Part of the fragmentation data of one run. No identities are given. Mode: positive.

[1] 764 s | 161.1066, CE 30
161.107/100.0; 146.083/2.1

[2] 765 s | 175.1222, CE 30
175.122/100.0; 146.083/3.4

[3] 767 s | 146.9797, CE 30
132.068/100.0; 79.055/96.3; 106.065/71.4

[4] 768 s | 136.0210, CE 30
136.021/100.0; 121.088/15.2; 67.055/4.2; 91.054/2.6

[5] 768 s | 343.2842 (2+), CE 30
184.073/100.0; 264.267/47.7; 265.271/9.3; 86.097/9.2; 185.076/7.0; 57.070/4.9; 125.000/4.4; 256.262/4.1; 262.252/4.0; 263.255/3.9; 71.086/3.7; 82.065/3.1; 95.086/2.8; 85.101/2.3

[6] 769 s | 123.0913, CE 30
123.091/100.0; 83.061/26.3; 78.932/1.9; 80.050/1.9; 76.013/1.6

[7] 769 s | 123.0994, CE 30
123.100/100.0; 83.061/21.0; 113.061/2.1; 77.077/1.6

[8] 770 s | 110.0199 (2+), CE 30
87.004/100.0; 98.512/23.5; 113.964/21.2; 96.009/17.0; 131.974/13.8; 88.004/10.6; 97.010/9.6; 77.999/9.4; 87.506/4.2; 99.512/3.4; 89.507/3.4; 154.989/3.3; 96.840/3.0; 110.020/2.9

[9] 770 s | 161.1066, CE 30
161.107/100.0; 146.083/2.0

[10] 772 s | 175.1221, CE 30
175.122/100.0; 146.083/3.0

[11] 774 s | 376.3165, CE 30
376.317/100.0; 184.073/0.5

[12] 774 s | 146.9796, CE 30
132.068/100.0; 79.055/96.3; 106.065/74.7

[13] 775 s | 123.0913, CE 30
123.091/100.0; 83.061/48.3; 80.050/3.8

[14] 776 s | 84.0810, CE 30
84.081/100.0; 56.050/89.4; 53.003/27.3; 79.926/7.3

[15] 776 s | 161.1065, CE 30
161.107/100.0; 146.083/1.8

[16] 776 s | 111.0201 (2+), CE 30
97.010/100.0; 88.004/95.8; 99.512/48.1; 89.002/27.2; 98.007/24.9; 115.964/20.5; 69.070/19.8; 133.974/16.4; 108.517/15.1; 87.505/14.5; 100.510/12.3; 87.004/12.2; 111.020/11.5; 106.015/9.4

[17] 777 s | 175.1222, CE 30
175.122/100.0; 146.083/3.4

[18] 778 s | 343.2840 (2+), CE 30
184.073/100.0; 264.267/51.6; 86.097/10.6; 265.271/9.0; 185.076/6.4; 124.999/6.2; 57.071/6.1; 263.255/4.5; 262.252/3.8; 71.086/3.6; 256.262/3.3; 95.086/3.2; 60.081/3.1; 82.065/3.1

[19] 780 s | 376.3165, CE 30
376.317/100.0; 376.416/0.8; 376.217/0.7

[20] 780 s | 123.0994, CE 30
123.100/100.0; 83.061/22.7; 63.904/3.1

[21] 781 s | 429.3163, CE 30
429.317/100.0; 165.090/1.0; 261.130/0.6

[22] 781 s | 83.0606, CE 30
83.061/100.0; 56.050/41.7; 67.978/1.0; 65.984/0.8; 66.994/0.8

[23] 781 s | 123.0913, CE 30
123.091/100.0; 83.061/16.8

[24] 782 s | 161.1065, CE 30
161.107/100.0; 146.083/2.2

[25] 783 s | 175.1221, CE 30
175.122/100.0; 146.083/3.1

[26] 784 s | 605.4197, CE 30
605.421/100.0; 605.218/0.7; 605.626/0.7; 605.258/0.5

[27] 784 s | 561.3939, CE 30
561.395/100.0; 561.214/0.7; 561.578/0.6; 561.251/0.6

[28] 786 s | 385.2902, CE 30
385.291/100.0; 385.186/0.7; 385.394/0.6

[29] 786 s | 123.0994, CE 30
123.100/100.0; 83.061/19.8

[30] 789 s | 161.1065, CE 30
161.107/100.0; 146.083/2.0

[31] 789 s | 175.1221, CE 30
175.122/100.0; 146.083/3.3

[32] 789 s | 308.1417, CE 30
308.142/100.0; 308.293/13.6; 308.215/0.7; 308.068/0.7; 308.201/0.6; 308.083/0.5

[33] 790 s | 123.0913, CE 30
123.091/100.0; 83.061/16.7

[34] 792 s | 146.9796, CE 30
123.964/100.0; 79.055/72.8; 106.065/58.1; 132.068/55.3

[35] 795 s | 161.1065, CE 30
161.107/100.0; 146.083/2.4

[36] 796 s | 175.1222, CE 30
175.122/100.0; 146.083/3.5

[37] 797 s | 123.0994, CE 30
123.100/100.0; 83.061/19.8; 72.957/2.7

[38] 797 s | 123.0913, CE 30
123.091/100.0; 83.061/20.5; 71.018/3.3

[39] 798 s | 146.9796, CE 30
123.964/100.0; 79.055/72.7; 132.068/64.6; 106.065/61.9

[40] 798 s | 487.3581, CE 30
487.358/100.0; 305.155/0.7

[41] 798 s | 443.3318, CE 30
443.332/100.0; 261.130/0.6

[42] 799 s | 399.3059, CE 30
399.306/100.0; 73.029/0.7; 68.092/0.6; 184.073/0.6

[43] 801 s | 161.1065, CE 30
161.107/100.0; 146.083/2.0

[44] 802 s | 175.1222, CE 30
175.122/100.0; 146.083/3.4

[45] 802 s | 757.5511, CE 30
184.073/100.0; 146.981/12.1; 86.097/12.0; 757.550/7.7; 698.477/4.5; 574.486/3.3; 124.999/3.3; 552.505/2.3

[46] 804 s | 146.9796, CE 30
123.964/100.0; 79.055/94.9; 132.068/82.9; 106.065/77.5

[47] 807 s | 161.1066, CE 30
161.107/100.0; 146.083/2.0

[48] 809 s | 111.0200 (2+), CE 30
88.004/100.0; 97.010/88.0; 99.512/30.6; 89.002/26.2; 98.007/25.0; 115.964/25.0; 133.974/14.2; 100.510/9.3; 108.517/9.0; 106.015/7.8; 116.972/7.8; 117.959/6.1; 78.999/5.3; 111.020/4.2

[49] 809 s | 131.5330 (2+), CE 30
97.010/100.0; 88.004/95.9; 99.512/68.7; 108.518/27.6; 111.020/25.5; 98.007/24.2; 89.002/17.4; 86.097/9.6; 138.980/7.4; 85.048/7.4; 100.014/7.3; 115.964/6.7; 71.020/6.1; 133.974/5.8

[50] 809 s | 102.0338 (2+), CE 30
56.965/100.0; 79.018/58.8; 88.023/45.1; 67.510/35.7; 76.516/25.4; 70.013/10.8; 58.505/9.7; 90.526/6.4; 99.531/4.8; 85.029/4.5; 60.045/4.1; 69.778/2.4; 97.028/2.4

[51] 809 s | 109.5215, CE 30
87.004/100.0; 88.005/21.7; 97.010/17.8; 96.009/17.6; 77.999/9.2; 98.014/4.7; 86.007/4.5; 74.998/3.4

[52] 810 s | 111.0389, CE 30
88.005/100.0; 97.010/90.6; 89.002/24.9; 98.007/19.9; 106.015/7.7; 78.999/4.2; 87.004/3.5; 107.013/2.6

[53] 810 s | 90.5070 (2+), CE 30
72.081/100.0; 169.790/63.1; 71.016/56.7; 86.564/53.8; 115.964/49.8; 138.472/49.0; 61.346/48.6; 62.274/47.0

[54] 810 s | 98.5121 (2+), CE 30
81.070/100.0; 69.541/39.6; 70.066/25.8; 57.935/21.4; 79.054/18.8; 56.943/16.2; 69.544/13.1; 66.041/12.4; 71.929/11.9; 54.215/11.9; 56.965/11.1; 73.303/10.6; 51.703/9.4

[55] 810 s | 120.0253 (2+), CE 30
70.384/100.0; 74.060/94.7; 124.830/62.6

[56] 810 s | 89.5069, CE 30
87.004/100.0; 72.081/43.0; 69.134/26.7; 72.938/6.7; 56.456/6.4; 71.318/6.2

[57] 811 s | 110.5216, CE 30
87.004/100.0; 88.004/61.2; 97.010/50.3; 96.009/16.2; 77.999/9.8; 106.015/4.8; 78.999/2.7; 89.002/2.6

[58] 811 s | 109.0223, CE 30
87.004/100.0; 96.009/15.0; 86.007/10.6; 77.999/8.8; 72.938/2.0

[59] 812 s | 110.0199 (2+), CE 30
87.004/100.0; 113.964/25.4; 88.004/19.9; 97.010/19.4; 96.009/18.1; 98.512/17.2; 131.974/14.3; 77.999/11.5; 115.964/7.1; 87.506/5.6; 99.512/4.9; 67.705/3.2; 133.974/3.0; 89.507/2.8

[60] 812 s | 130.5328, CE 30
84.045/100.0; 85.007/9.6; 85.048/6.4; 108.023/4.8; 84.081/4.2; 97.015/4.0; 126.972/3.9; 97.009/3.8; 88.005/2.3; 89.940/2.3; 69.985/2.1

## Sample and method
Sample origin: Homo sapiens
Sample: treatment: nicotinamide 10 mM for 6 h, then pyruvate deprivation; genotype: SIRT3 knockdown (shSIRT3); time: 72 h pyruvate deprivation; method: positive mode, HSS T3 reversed phase; material: colorectal cancer cells; strain: RKO
Dataset: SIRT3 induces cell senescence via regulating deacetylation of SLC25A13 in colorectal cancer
